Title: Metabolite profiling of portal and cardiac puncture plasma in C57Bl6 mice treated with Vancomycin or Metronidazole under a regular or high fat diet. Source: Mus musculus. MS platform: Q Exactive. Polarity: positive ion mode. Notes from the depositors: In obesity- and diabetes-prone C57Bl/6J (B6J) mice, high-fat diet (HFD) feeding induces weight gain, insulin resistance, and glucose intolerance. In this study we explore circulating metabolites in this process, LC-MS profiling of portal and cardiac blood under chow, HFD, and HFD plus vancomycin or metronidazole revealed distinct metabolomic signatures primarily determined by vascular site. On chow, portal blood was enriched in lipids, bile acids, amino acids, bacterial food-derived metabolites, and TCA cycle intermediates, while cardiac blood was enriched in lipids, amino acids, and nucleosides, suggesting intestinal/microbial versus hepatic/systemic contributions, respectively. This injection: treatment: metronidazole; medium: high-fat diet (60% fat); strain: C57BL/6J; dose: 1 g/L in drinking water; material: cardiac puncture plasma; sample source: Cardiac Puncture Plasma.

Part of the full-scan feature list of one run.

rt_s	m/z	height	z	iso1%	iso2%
116	226.179	1.6e6	1	16	-
116	347.219	1.2e6	1	31	-
116	173.116	9.6e5	-	-	-
116	76.271	8.6e5	-	-	-
116	342.064	7.8e5	-	-	-
116	394.219	7.6e5	-	-	-
116	242.210	7.0e5	-	-	-
116	181.025	6.6e5	-	-	-
116	258.058	6.2e5	-	-	-
116	167.106	6.1e5	-	-	-
116	193.158	6.1e5	-	-	-
116	172.169	6.0e5	-	-	-
116	198.052	5.6e5	-	-	-
116	232.042	4.8e5	-	-	-
116	261.131	4.7e5	-	-	-
116	76.384	4.7e5	-	-	-
116	302.230	4.5e5	-	-	-
116	370.059	4.3e5	-	-	-
116	288.215	4.3e5	-	-	-
116	287.194	4.3e5	-	-	-
116	154.085	4.2e5	-	-	-
116	152.070	4.1e5	-	-	-
116	216.195	3.6e5	-	-	-
116	328.318	3.6e5	-	-	-
116	175.147	3.2e5	-	-	-
116	468.387	2.9e5	-	-	-
116	219.158	2.8e5	-	-	-
116	279.091	2.5e5	-	-	-
116	200.200	2.5e5	-	-	-
116	324.287	2.4e5	-	-	-
116	76.383	2.3e5	-	-	-
116	242.173	2.2e5	-	-	-
116	204.064	2.2e5	-	-	-
116	107.070	1.9e5	-	-	-
116	313.116	1.8e5	-	-	-
116	247.053	1.8e5	-	-	-
116	143.106	1.8e5	-	-	-
116	260.184	1.7e5	-	-	-
116	331.126	1.7e5	-	-	-
116	202.143	1.7e5	-	-	-
116	510.202	1.7e5	-	-	-
117	163.132	1.6e6	-	-	-
117	246.058	1.3e6	-	-	-
117	71.085	9.1e5	-	-	-
117	177.090	8.1e5	-	-	-
117	172.132	3.6e5	-	-	-
117	300.287	3.1e5	-	-	-
117	244.225	2.8e5	-	-	-
117	198.148	2.7e5	-	-	-
117	204.075	2.5e5	-	-	-
117	212.163	2.5e5	-	-	-
117	115.075	2.5e5	-	-	-
117	101.059	2.4e5	-	-	-
117	132.101	2.2e5	-	-	-
117	184.132	2.2e5	-	-	-
117	76.039	1.9e5	-	-	-
117	279.230	1.9e5	-	-	-
117	207.158	2.2e6	1	11	-
117	83.060	1.0e6	-	-	-
117	111.020	3.7e5	-	-	-
117	224.184	3.4e5	-	-	-
117	274.199	3.3e5	-	-	-
117	159.101	1.9e5	-	-	-
117	269.184	4.0e5	-	-	-
117	304.298	5.5e5	1	21	-
117	265.080	3.2e5	-	-	-
117	73.064	1.9e5	-	-	-
117	684.119	1.9e5	-	-	-
118	286.210	5.9e5	-	-	-
118	682.122	5.1e5	-	-	-
118	141.000	4.5e5	-	-	-
118	131.533	4.0e5	-	-	-
118	131.106	3.4e5	-	-	-
118	219.021	3.4e5	-	-	-
118	728.162	2.1e5	-	-	-
118	646.145	1.8e5	-	-	-
118	105.090	3.7e5	-	-	-
118	79.021	6.0e5	-	-	-
118	87.080	4.4e5	-	-	-
118	262.178	2.9e5	-	-	-
118	133.085	2.2e5	-	-	-
118	158.026	1.2e6	1	8	-
118	200.048	5.3e5	-	-	-
118	130.049	2.8e5	-	-	-
118	463.853	2.1e5	-	-	-
118	707.069	1.8e5	-	-	-
119	232.068	4.6e5	-	-	-
119	344.225	2.9e5	-	-	-
119	182.019	2.5e5	-	-	-
119	461.855	1.9e5	-	-	-
119	332.329	3.1e5	1	26	-
119	145.060	3.0e5	-	-	-
119	283.173	3.9e5	-	-	-
119	130.158	1.9e5	-	-	-
120	244.062	6.5e5	-	-	-
120	206.065	3.6e5	-	-	-
120	250.054	2.6e5	-	-	-
120	190.085	1.9e5	-	-	-
120	274.076	1.5e6	1	10	-
120	140.106	4.1e5	-	-	-
120	442.057	3.5e5	-	-	-
120	189.063	2.2e5	-	-	-
120	251.184	2.1e5	-	-	-
120	338.048	1.3e6	-	-	-
120	217.055	4.4e5	-	-	-
120	340.045	1.0e6	-	-	-
120	300.199	6.1e5	-	-	-
120	174.050	4.7e5	-	-	-
120	179.039	4.4e5	-	-	-
120	342.042	3.9e5	-	-	-
120	287.042	3.2e5	-	-	-
120	503.048	2.7e5	-	-	-
121	448.048	5.2e5	-	-	-
121	713.061	1.5e6	1	11	72
121	711.064	1.3e6	-	-	-
121	499.054	7.3e5	-	-	-
121	444.054	7.1e5	-	-	-
121	717.055	6.7e5	-	-	-
121	709.067	6.2e5	1	14	-
121	497.057	5.3e5	-	-	-
121	285.045	5.0e5	-	-	-
121	501.051	4.5e5	-	-	-
121	177.042	3.9e5	-	-	-
121	393.048	3.6e5	-	-	-
121	719.052	3.3e5	-	-	-
121	391.051	3.1e5	-	-	-
121	283.048	2.9e5	-	-	-
121	450.045	2.7e5	-	-	-
121	336.051	6.6e5	-	-	-
121	460.266	3.0e5	-	-	-
122	102.127	4.5e5	-	-	-
122	276.128	1.8e5	-	-	-
122	74.096	2.3e6	1	5	-
122	184.985	2.9e5	-	-	-
123	74.096	2.0e6	-	-	-
124	232.153	1.3e6	-	-	-
124	151.096	1.6e6	-	-	-
124	130.060	5.3e5	-	-	-
125	369.349	1.2e6	1	28	-
125	85.039	2.4e5	-	-	-
126	123.080	1.7e6	-	-	-
128	169.085	2.6e6	-	-	-
128	172.071	1.1e6	-	-	-
128	114.091	2.6e5	-	-	-
131	250.986	3.6e5	-	-	-
134	269.173	3.2e5	-	-	-
135	206.101	2.5e5	-	-	-
135	271.152	1.9e6	1	17	-
135	289.162	5.1e5	1	16	-
135	333.188	4.3e5	1	20	-
135	306.189	1.9e5	-	-	-
136	144.981	5.7e5	-	-	-
136	146.979	2.9e5	-	-	-
136	372.125	8.4e5	1	19	-
136	371.121	3.4e5	-	-	-
137	313.160	1.7e6	1	17	-
137	253.118	4.8e5	-	-	-
137	112.075	3.6e5	-	-	-
137	336.235	1.0e6	1	21	-
138	203.090	2.6e6	1	10	-
138	220.117	2.1e6	-	-	-
138	394.350	2.3e5	-	-	-
138	149.059	4.1e5	1	7	-
138	380.334	3.8e5	1	26	-
138	186.083	3.2e5	1	19	-
138	121.064	2.9e5	-	-	-
138	173.080	2.1e6	1	9	-
138	277.162	1.5e6	1	16	-
138	234.132	1.2e6	1	15	-
138	159.064	9.8e5	1	10	-
138	141.054	5.0e5	-	-	-
138	299.144	3.7e5	-	-	-
138	135.080	3.5e5	-	-	-
138	113.059	3.5e5	-	-	-
138	127.075	3.0e5	-	-	-
138	181.085	2.9e5	-	-	-
138	81.069	2.8e5	-	-	-
138	163.074	2.6e5	-	-	-
138	489.206	1.9e5	-	-	-
138	344.093	1.9e5	-	-	-
138	221.120	1.9e5	-	-	-
138	391.147	1.8e5	1	17	-
138	195.075	1.7e5	-	-	-
139	155.069	1.6e6	1	8	-
139	137.059	1.3e6	1	10	-
139	225.111	9.8e5	1	11	6
139	315.131	8.6e5	1	19	-
139	256.225	6.4e5	1	18	-
139	261.131	6.4e5	-	-	-
139	172.169	4.4e5	-	-	-
139	278.158	2.7e5	-	-	-
139	373.137	2.5e5	-	-	-
139	109.064	1.7e5	-	-	-
139	211.168	1.6e6	1	12	-
139	173.116	1.5e6	1	12	-
139	193.158	1.3e6	1	10	-
139	155.106	1.1e6	1	7	-
139	95.085	4.8e5	-	-	-
139	137.095	4.6e5	-	-	-
139	167.106	4.1e5	-	-	-
